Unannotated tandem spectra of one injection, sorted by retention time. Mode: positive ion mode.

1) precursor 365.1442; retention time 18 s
80.9480 6
97.9668 6
203.0533 10
244.2085 7
365.1401 100

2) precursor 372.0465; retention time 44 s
73.0472 25
89.0600 4
91.0575 48
133.0858 4
232.0734 54
233.0767 11
260.0681 100
261.0711 17
268.9801 4
278.0785 15
285.0086 20
286.0100 4
304.0565 4
355.0697 10

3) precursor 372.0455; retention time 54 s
73.0471 33
89.0599 6
91.0575 73
133.0855 4
232.0734 46
233.0764 10
260.0681 100
261.0714 15
268.9789 6
278.0785 17
285.0100 29
286.0108 11
287.0083 4
355.0704 11

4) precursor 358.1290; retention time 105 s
89.0597 2
90.9767 3
103.0392 3
210.0909 5
211.0993 100
212.1028 15
220.9353 2
284.0910 2
285.0992 11
286.1068 17
287.1117 3
314.1382 46
315.1422 11
358.1289 17

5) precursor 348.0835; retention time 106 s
59.9487 4
90.9763 4
100.8918 4
232.0728 6
276.0643 19
312.7133 4
348.0842 100

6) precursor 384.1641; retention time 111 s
71.9189 5
153.1149 12
178.0865 100
179.0891 6
192.1015 6
220.0977 6
234.1134 6
293.8204 6
308.1467 10
322.2493 23
340.1758 51
340.2607 43
366.1532 7
384.1624 47

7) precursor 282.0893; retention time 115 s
92.0495 19
108.0444 29
109.0478 5
122.0713 4
124.0870 60
125.0907 10
157.0151 5
158.0069 44
204.0440 6
205.0470 11
206.0391 100
207.0428 10
213.1136 8
282.0896 18

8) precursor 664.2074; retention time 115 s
137.0209 5
188.1073 3
207.0266 18
210.0891 100
211.0923 11
228.0997 76
229.1034 10
301.0729 8
324.1207 10
340.0794 4
342.1316 22
368.1111 18
386.1214 88
387.1246 18

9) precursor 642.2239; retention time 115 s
124.0870 10
156.0113 14
204.0439 41
279.0907 100
280.0940 13
318.0967 10
335.0474 11
353.0594 23
354.0622 5
363.0439 14
365.1374 7
371.0695 19
381.0544 5
613.1301 5

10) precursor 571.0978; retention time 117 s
146.0690 4
226.0258 2
293.0134 17
301.0726 100
302.0754 13

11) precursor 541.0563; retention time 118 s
92.0495 9
108.0445 16
116.0277 4
156.0115 100
157.0151 6
271.0317 64
272.0342 7

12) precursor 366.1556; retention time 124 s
90.9767 5
192.1021 100
193.1055 13
206.1172 10

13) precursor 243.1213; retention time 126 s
147.0798 2
179.0014 4
179.1066 2
197.0120 34
202.0839 100
203.0876 5
207.1012 2
215.0226 14
243.1205 71

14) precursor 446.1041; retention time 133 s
73.0472 3
91.0574 11
162.0918 4
225.1385 4
253.1333 11
254.1407 26
255.1453 5
269.1288 6
285.1228 5
286.1318 14
373.2574 3
415.1122 19
416.1154 3
446.1024 100

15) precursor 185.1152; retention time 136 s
84.9599 100
102.9704 18
114.9564 8
115.9641 5
116.9721 8
117.9799 17
120.9811 7
125.0599 4
125.9864 9
143.9969 22
153.0547 6
161.9698 5
162.0076 13
185.1151 10

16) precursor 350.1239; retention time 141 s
90.9767 27
149.0597 4
170.0809 3
194.1174 13
201.1146 2
220.9367 2
255.0905 3
272.0918 9
273.0963 3
282.9036 3
290.1023 3
332.1128 72
333.1168 17
350.1239 100

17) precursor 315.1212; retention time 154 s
92.0493 3
93.0527 2
105.0335 16
108.0444 6
109.0477 5
149.0597 100
150.0631 10
156.0769 10
157.0810 7
158.0068 8
159.0105 6
246.1064 4

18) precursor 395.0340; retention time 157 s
349.0282 4
352.0130 4
355.0456 21
367.0385 97
368.0403 15
370.0261 10
385.0490 100
386.0517 17
390.0531 5
395.0328 5

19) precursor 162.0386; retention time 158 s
80.9453 5
84.9598 12
102.9702 3
105.0335 100
116.9661 9
139.9821 32
140.0297 3
143.9971 2

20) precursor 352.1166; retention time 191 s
80.9478 4
90.9766 42
101.0596 5
149.0597 6
220.9346 4
230.1397 7
334.1057 7
340.9558 4
352.1165 100

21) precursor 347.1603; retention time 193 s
80.9481 8
90.9766 2
256.0603 49
257.0641 7
274.0707 100
275.0736 16
302.1012 12

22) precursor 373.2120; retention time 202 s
74.0967 100
75.0998 3
268.0965 47
269.0999 8
286.1068 21
287.1100 4
300.1223 14
301.1263 3

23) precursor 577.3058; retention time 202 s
91.0543 5
105.0701 5
117.0705 3
138.8438 2
138.8567 2
146.9198 2
147.1141 2
233.1326 12
278.1900 100
279.1933 21

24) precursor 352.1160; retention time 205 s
60.0047 5
80.9479 11
90.9767 69
230.1402 12
282.9024 6
310.2346 7
334.1060 12
352.1163 100

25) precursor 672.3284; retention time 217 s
268.0967 100
269.0999 15
286.1071 30
287.1103 4
314.1382 39
315.1416 7

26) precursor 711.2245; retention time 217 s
298.0745 3
316.0855 13
317.0887 2
328.0857 3
334.0960 3
370.0602 5
398.0915 100
399.0946 19
416.1020 23
417.1049 4
439.1184 2

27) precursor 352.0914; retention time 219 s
80.9481 4
90.9767 9
230.1398 1
268.0957 9
305.0804 5
314.0847 6
316.0862 4
319.0962 11
328.1020 14
333.1120 58
334.1034 7
342.1181 31
352.0962 100

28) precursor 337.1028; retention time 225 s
76.9025 1
80.9480 1
165.9043 1
209.1059 1
232.9274 2
308.0887 3
337.1015 100

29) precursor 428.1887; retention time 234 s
56.9652 6
136.9219 8
154.9320 24
172.9428 56
190.9532 36
323.1194 32
324.1239 7
341.1308 100
342.1335 14
359.1404 6
364.1464 11

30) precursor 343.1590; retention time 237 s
89.0598 5
105.0335 66
106.0369 7
133.0859 3
163.0755 100
164.0789 11

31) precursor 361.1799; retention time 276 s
80.9482 4
90.9766 25
105.0334 31
123.1165 4
158.9644 14
162.9980 4
163.0753 100
164.0793 16
205.1238 4
226.9521 4
256.7711 4
262.1096 4
301.3365 3
361.1764 33

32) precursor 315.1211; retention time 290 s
105.0336 15
149.0599 100
150.0632 11
268.0968 17
269.1001 4
286.1070 7
287.1116 2

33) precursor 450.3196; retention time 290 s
64.9779 6
80.9482 6
90.9769 5
94.9426 4
109.8476 4
150.8943 5
176.9382 4
216.7736 4
256.8657 4
358.3086 6
360.3245 39
361.3279 16
450.3203 100

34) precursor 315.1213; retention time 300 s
105.0336 16
149.0599 100
150.0632 11
268.0966 18
269.1004 4
286.1070 7

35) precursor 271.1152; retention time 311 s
80.9480 5
124.0871 14
133.9825 7
135.0029 14
148.0875 6
149.0712 4
156.0117 5
162.9982 6
184.8886 37
189.1140 4
230.0899 5
230.1400 73
231.1250 36
271.1151 100

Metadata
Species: Homo sapiens
Acquired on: Q Exactive
Study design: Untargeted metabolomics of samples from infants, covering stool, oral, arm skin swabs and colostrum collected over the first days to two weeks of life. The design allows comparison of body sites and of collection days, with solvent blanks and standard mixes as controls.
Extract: ethanol-water (9:1)
Method: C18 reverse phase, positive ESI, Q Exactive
